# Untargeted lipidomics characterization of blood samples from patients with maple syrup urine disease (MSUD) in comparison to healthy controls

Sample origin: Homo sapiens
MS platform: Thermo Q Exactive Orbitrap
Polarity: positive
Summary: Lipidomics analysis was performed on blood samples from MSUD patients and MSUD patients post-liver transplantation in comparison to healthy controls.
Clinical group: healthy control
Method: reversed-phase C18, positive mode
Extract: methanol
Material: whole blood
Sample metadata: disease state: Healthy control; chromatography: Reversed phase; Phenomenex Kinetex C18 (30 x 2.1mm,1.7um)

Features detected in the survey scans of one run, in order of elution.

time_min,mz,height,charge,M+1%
1.58,440.3732,1.6e5,-,-
1.58,397.3103,5.3e4,-,-
1.58,416.3735,3.3e4,-,-
1.58,670.3806,3.1e4,-,-
1.58,335.1254,2.7e4,-,-
1.58,158.1177,1.8e4,-,-
1.60,336.3262,2.3e5,-,-
1.60,412.3900,1.7e5,-,-
1.60,706.4654,9.8e4,1,41
1.60,376.3189,9.5e4,-,-
1.60,303.2320,7.5e4,-,-
1.60,463.1307,5.0e4,-,-
1.60,297.0824,2.7e4,-,-
1.60,223.0637,2.5e4,-,-
1.60,288.1806,1.6e4,-,-
1.62,1123.6607,2.5e5,1,65
1.62,562.8349,1.6e5,-,-
1.62,536.3352,1.4e5,-,-
1.62,506.3610,8.9e4,-,-
1.62,368.3525,7.8e4,-,-
1.62,459.3080,4.5e4,-,-
1.62,760.5791,4.0e4,-,-
1.62,317.2475,3.8e4,-,-
1.62,480.1576,3.1e4,-,-
1.62,351.3300,2.3e4,-,-
1.64,468.3089,3.0e5,1,27
1.64,352.3209,1.9e5,-,-
1.64,410.3744,1.6e5,-,-
1.64,506.3247,1.2e5,-,-
1.64,680.4138,8.5e4,-,-
1.64,379.2377,7.1e4,-,-
1.64,360.3625,6.5e4,-,-
1.64,610.5041,6.0e4,-,-
1.64,450.2769,5.4e4,-,-
1.64,894.5305,5.2e4,-,-
1.64,716.5532,4.9e4,-,-
1.64,415.2820,4.2e4,-,-
1.64,558.4738,3.7e4,-,-
1.64,495.4050,3.1e4,-,-
1.64,464.4310,2.9e4,-,-
1.64,916.5174,2.3e4,-,-
1.67,394.3528,2.4e5,1,23
1.67,377.3262,9.7e4,-,-
1.67,486.2949,8.3e4,-,-
1.67,672.5256,8.3e4,-,-
1.67,311.2566,6.9e4,-,-
1.67,311.1041,5.3e4,-,-
1.67,399.3083,4.6e4,-,-
1.67,1121.6046,4.6e4,-,-
1.67,606.3767,3.3e4,-,-
1.67,281.2474,2.5e4,-,-
1.67,344.2275,1.7e4,-,-
1.67,350.0155,1.6e4,-,-
1.69,138.0914,2.7e5,-,-
1.69,531.2741,2.5e5,-,-
1.69,684.3961,1.1e5,1,38
1.69,628.4987,1.1e5,-,-
1.69,350.3265,1.1e5,-,-
1.69,604.3629,9.3e4,-,-
1.69,417.3366,8.9e4,-,-
1.69,333.2999,7.3e4,-,-
1.69,369.2994,3.7e4,-,-
1.69,620.3898,3.6e4,-,-
1.69,662.4388,2.9e4,-,-
1.69,494.3245,2.9e4,-,-
1.69,391.3528,2.7e4,-,-
1.69,908.5111,2.5e4,-,-
1.69,420.4049,1.9e4,-,-
1.71,399.3255,6.1e4,-,-
1.73,564.3660,1.5e5,-,-
1.73,584.4730,1.4e5,-,-
1.73,496.3762,1.1e5,-,-
1.73,672.4207,8.1e4,-,-
1.73,289.2736,4.0e4,-,-
1.73,369.3525,3.5e4,-,-
1.73,306.3001,3.3e4,-,-
1.73,166.1591,2.4e4,-,-
1.73,844.4949,2.0e4,-,-
1.75,608.3917,2.4e5,1,34
1.75,496.4205,1.7e5,1,32
1.75,698.5200,1.6e5,1,46
1.75,540.4471,1.5e5,1,35
1.75,1105.6120,1.2e5,-,-
1.75,676.4542,1.1e5,1,44
1.75,140.0681,9.3e4,-,-
1.75,300.2896,8.3e4,-,-
1.75,355.2821,7.8e4,-,-
1.75,698.1791,7.0e4,-,-
1.75,184.0735,6.1e4,-,-
1.75,703.4751,4.7e4,-,-
1.75,402.3217,4.6e4,-,-
1.75,890.5013,4.4e4,-,-
1.75,895.5359,4.2e4,-,-
1.75,443.3343,4.2e4,-,-
1.75,263.1340,4.2e4,-,-
1.75,195.1380,4.1e4,-,-
1.75,205.0860,3.9e4,-,-
1.75,335.1253,3.7e4,-,-
1.75,297.2901,3.6e4,-,-
1.75,394.3020,3.4e4,-,-
1.75,918.5331,3.3e4,-,-
1.75,920.5463,3.1e4,-,-
1.75,675.2345,3.0e4,-,-
1.75,425.2877,3.0e4,-,-
1.75,240.2322,3.0e4,-,-
1.75,387.3105,3.0e4,-,-
1.75,277.1281,3.0e4,-,-
1.75,331.0021,2.8e4,-,-
1.75,356.3523,2.8e4,-,-
1.75,351.0992,2.7e4,-,-
1.75,315.1781,2.5e4,-,-
1.75,759.2220,2.4e4,-,-
1.75,686.2035,2.4e4,-,-
1.75,301.1410,2.3e4,-,-
1.75,241.2162,2.2e4,-,-
1.75,230.1390,2.2e4,-,-
1.75,209.2014,2.2e4,-,-
1.75,197.1649,2.2e4,-,-
1.77,892.5172,1.8e5,1,46
1.77,420.3321,9.6e4,-,-
1.77,215.1252,6.3e4,-,-
1.77,590.3808,5.2e4,-,-
1.77,173.0784,4.6e4,-,-
1.77,903.5422,3.8e4,-,-
1.77,213.1597,3.6e4,-,-
1.77,171.1381,3.4e4,-,-
1.77,461.3584,2.8e4,-,-
1.77,302.1961,2.8e4,-,-
1.77,218.1078,2.7e4,-,-
1.77,368.2642,2.6e4,-,-
1.77,244.1538,2.4e4,-,-
1.77,167.1067,2.4e4,-,-
1.77,197.1173,2.4e4,-,-
1.77,301.2373,2.3e4,-,-
1.77,181.1337,2.2e4,-,-
1.80,504.3060,2.7e5,-,-
1.80,341.3050,1.6e5,-,-
1.80,381.3152,1.5e5,-,-
1.80,874.5071,1.0e5,1,51
1.80,739.5460,9.2e4,1,42
1.80,900.5233,8.5e4,1,49
1.80,634.4081,5.8e4,-,-
1.80,251.2005,5.6e4,-,-
1.80,518.4062,2.3e4,-,-
1.80,242.1238,2.2e4,-,-
1.82,580.3611,2.9e5,-,-
1.82,452.3944,1.4e5,1,28
1.82,312.3625,7.3e4,-,-
1.82,326.3055,6.1e4,-,-
1.82,898.5061,4.2e4,-,-
1.82,202.1802,4.0e4,-,-
1.84,508.3401,2.7e5,-,-
1.84,664.4548,2.1e5,-,-
1.84,412.3899,1.9e5,-,-
1.84,703.5387,1.8e5,-,-
1.84,617.4753,1.3e5,1,40
1.84,327.2274,1.1e5,-,-
1.84,408.3684,9.2e4,1,24
1.84,442.3890,9.0e4,-,-
1.84,653.5463,8.3e4,-,-
1.84,278.2455,3.5e4,-,-
1.84,391.3417,3.3e4,-,-
1.84,633.4495,3.2e4,-,-
1.84,634.4515,2.4e4,-,-
1.86,354.3366,1.5e5,-,-
1.86,612.5201,1.4e5,1,44
1.86,595.4930,1.1e5,1,38
1.86,904.5540,9.8e4,1,57
1.86,902.5380,8.6e4,-,-
1.86,336.3260,7.8e4,-,-
1.86,376.3187,6.9e4,-,-
1.86,734.4957,6.6e4,-,-
1.86,577.4830,6.0e4,-,-
1.86,802.4856,5.6e4,-,-
1.86,820.4968,5.5e4,-,-
1.86,316.3211,3.7e4,-,-
1.86,353.3415,2.6e4,-,-
1.86,230.1752,2.2e4,-,-
1.86,162.0761,2.1e4,-,-
1.86,720.4799,2.0e4,-,-
1.88,385.3789,2.2e5,1,28
1.88,314.3417,1.7e5,-,-
1.88,282.2791,1.6e5,-,-
1.88,550.3507,1.2e5,-,-
1.88,884.5274,1.1e5,-,-
1.88,847.5519,8.7e4,1,84
1.88,526.3958,4.9e4,-,-
1.88,364.3420,3.7e4,-,-
1.90,538.3869,2.6e5,1,26
1.90,804.5012,1.9e5,1,44
1.90,190.1261,1.6e5,-,-
1.90,608.3923,1.2e5,-,-
1.90,762.5273,9.2e4,-,-
1.90,279.2319,7.6e4,-,-
1.90,554.4619,7.0e4,-,-
1.90,377.2114,5.9e4,-,-
1.90,504.3818,5.5e4,-,-
1.90,232.1732,5.3e4,-,-
1.90,846.5113,4.1e4,-,-
1.90,548.4086,3.5e4,-,-
